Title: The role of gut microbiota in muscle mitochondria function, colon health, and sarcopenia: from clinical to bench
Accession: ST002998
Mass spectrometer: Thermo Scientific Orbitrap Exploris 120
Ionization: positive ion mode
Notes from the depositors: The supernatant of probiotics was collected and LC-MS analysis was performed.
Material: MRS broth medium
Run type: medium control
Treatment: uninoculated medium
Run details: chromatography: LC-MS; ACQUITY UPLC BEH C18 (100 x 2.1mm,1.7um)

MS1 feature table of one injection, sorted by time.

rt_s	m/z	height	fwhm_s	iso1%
257	867.4	2.0e6	4	44
257	580.3	1.9e6	3	26
257	718.4	1.7e6	3	44
257	402.2	1.5e6	3	16
257	346.2	1.4e6	4	-
257	580.8	1.4e6	3	-
257	577.2	9.7e5	3	-
257	584.2	8.9e5	3	-
257	772.3	6.9e5	7	-
257	654.1	5.8e5	4	66
257	277.1	7.8e6	3	14
257	446.7	7.0e6	4	13
257	601.3	4.8e6	3	25
257	447.2	3.3e6	4	-
257	601.8	2.9e6	3	-
257	610.8	2.1e6	5	26
257	743.4	2.0e6	3	38
257	619.3	1.9e6	4	-
257	684.3	1.8e6	3	25
257	619.8	1.2e6	5	-
257	684.9	1.2e6	3	-
257	882.4	1.1e6	3	44
257	621.8	9.0e5	4	20
257	519.2	8.5e5	3	-
257	255.1	8.4e5	5	-
257	649.8	7.5e5	3	-
257	855.4	5.7e5	6	-
258	722.3	3.0e6	3	32
258	690.4	2.8e6	3	28
258	427.2	1.8e6	5	-
258	938.4	1.5e6	4	61
258	806.4	1.4e6	4	45
258	746.4	9.9e5	5	38
258	427.7	6.1e5	6	-
258	670.3	5.7e5	4	-
258	618.3	5.6e5	3	-
259	631.3	3.9e6	3	38
259	712.4	1.9e6	3	-
259	356.7	1.9e6	5	12
259	257.1	1.1e6	3	-
259	357.2	6.5e5	5	-
259	1096.5	6.2e5	3	-
259	305.2	5.7e5	6	-
259	83.5	5.6e5	3	-
259	462.2	4.7e6	4	21
259	851.9	3.1e6	4	48
259	852.4	2.3e6	5	70
259	548.3	1.5e6	7	22
259	397.7	1.3e6	3	-
259	616.3	9.5e5	3	23
259	983.4	8.4e5	3	-
259	957.0	5.6e5	5	-
259	398.2	5.6e5	3	-
259	503.2	5.3e5	5	-
260	781.9	8.0e6	4	37
260	782.4	6.1e6	4	17
260	562.3	5.0e6	3	26
260	272.2	4.2e6	4	-
260	544.3	2.3e6	3	-
260	851.4	1.9e6	5	-
260	620.3	1.5e6	5	-
260	438.2	1.4e6	5	40
260	620.8	1.1e6	3	-
260	736.3	9.7e5	5	44
260	406.2	7.4e5	3	-
260	854.9	6.4e5	6	-
261	380.2	7.5e6	3	16
261	275.0	5.5e6	4	-
261	289.1	3.1e6	5	32
261	299.7	3.0e6	3	-
261	256.0	3.0e6	3	-
261	525.3	2.6e6	3	-
261	452.2	2.0e6	3	-
261	274.0	1.8e6	3	-
261	932.5	1.8e6	4	49
261	263.1	1.5e6	4	-
261	409.0	1.4e6	3	-
261	843.4	1.4e6	5	33
261	374.2	1.4e6	3	-
261	309.2	1.3e6	4	-
261	842.9	1.2e6	4	-
261	516.3	1.2e6	3	-
261	843.9	1.2e6	4	-
261	530.3	1.0e6	3	33
261	165.1	8.5e5	4	-
261	483.2	8.1e5	4	-
261	316.1	7.7e5	3	-
261	475.2	7.7e5	3	-
261	245.1	7.6e5	5	-
261	297.1	6.8e5	3	-
261	455.7	5.9e5	3	-
261	317.1	5.7e5	3	-
261	294.2	8.6e6	11	-
261	234.1	5.2e6	7	-
261	524.8	4.8e6	3	19
261	276.1	4.0e6	11	-
261	662.8	3.5e6	4	30
261	280.1	3.4e6	15	16
261	456.2	3.0e6	3	-
261	328.1	2.9e6	10	-
261	663.3	2.5e6	3	-
261	252.1	2.5e6	9	11
261	220.1	2.2e6	5	10
261	282.1	2.1e6	9	-
261	505.0	1.9e6	3	-
261	262.1	1.9e6	11	-
261	235.1	1.7e6	9	-
261	813.4	1.6e6	3	45
261	473.2	1.5e6	5	-
261	513.3	1.5e6	5	-
261	466.7	1.4e6	3	-
261	456.7	1.2e6	5	-
261	148.1	1.1e6	3	-
261	488.7	9.3e5	3	-
261	513.8	9.0e5	6	-
261	192.1	8.4e5	8	-
261	748.4	8.0e5	5	52
261	237.6	7.0e5	3	-
261	985.0	6.9e5	3	61
261	473.7	6.8e5	5	-
261	985.5	6.5e5	5	38
261	467.2	6.1e5	3	-
261	516.8	5.6e5	7	-
261	511.2	5.6e5	3	-
261	480.2	5.3e5	5	-
262	259.1	6.8e6	5	15
262	247.1	5.8e6	4	9
262	243.1	2.1e6	5	-
262	411.0	1.6e6	3	20
262	310.1	1.4e6	8	13
262	331.0	1.1e6	4	-
262	354.0	9.5e5	4	-
262	210.1	9.1e5	3	-
262	178.1	8.9e5	5	-
262	250.1	7.3e5	7	-
262	710.4	7.0e5	4	-
262	709.9	6.8e5	5	-
262	264.1	6.7e5	9	-
262	385.6	5.8e5	5	-
263	361.2	6.9e6	3	13
263	638.3	2.3e6	3	-
263	204.1	2.0e6	6	-
263	408.2	1.9e6	4	-
263	319.2	1.7e6	6	-
263	414.9	1.3e6	4	-
263	638.8	1.3e6	4	-
263	268.1	1.1e6	7	-
263	589.3	1.0e6	5	20
263	994.4	8.5e5	5	-
263	752.9	7.2e5	3	-
263	357.9	6.3e5	5	-
263	589.8	5.3e5	5	-
263	385.2	4.4e6	5	-
263	432.7	2.4e6	6	-
263	293.1	2.2e6	7	-
263	629.3	2.2e6	3	-
263	769.4	2.1e6	3	52
263	682.8	1.8e6	4	15
263	385.7	1.6e6	3	-
263	629.8	1.3e6	3	-
263	320.1	1.3e6	3	-
263	789.3	1.1e6	3	36
263	219.1	1.1e6	4	-
263	477.7	9.0e5	3	-
263	538.8	8.8e5	3	-
263	457.7	8.5e5	3	-
263	301.1	6.8e5	4	-
263	678.3	5.9e5	3	-
263	748.9	5.9e5	4	-
263	347.2	5.6e5	3	-
263	458.2	5.3e5	2	-
264	954.4	5.3e6	3	48
264	682.3	2.2e6	5	36
264	404.2	2.1e6	3	-
264	295.2	1.7e6	7	22
264	538.3	1.3e6	5	17
264	533.3	8.9e5	4	-
264	765.4	8.8e5	3	-
264	545.3	7.7e5	4	-
264	359.2	7.5e5	3	-
264	932.9	7.3e5	10	55
264	391.2	6.5e5	3	-
264	765.9	6.3e5	5	-
265	342.2	4.3e6	4	-
265	478.3	2.7e6	3	-
265	466.2	2.3e6	3	-
265	358.7	1.2e6	4	26
265	478.8	1.1e6	5	-
265	710.9	6.8e5	7	-
265	545.8	5.4e5	3	-
265	394.2	7.2e6	3	17
265	534.3	2.5e6	5	24
265	509.2	1.6e6	3	29
265	448.2	1.3e6	5	19
265	491.2	1.3e6	4	24
265	635.8	8.4e5	3	-
265	674.8	7.0e5	3	-
265	636.3	6.4e5	3	-
266	732.8	2.2e6	3	36
266	410.2	2.2e6	4	18
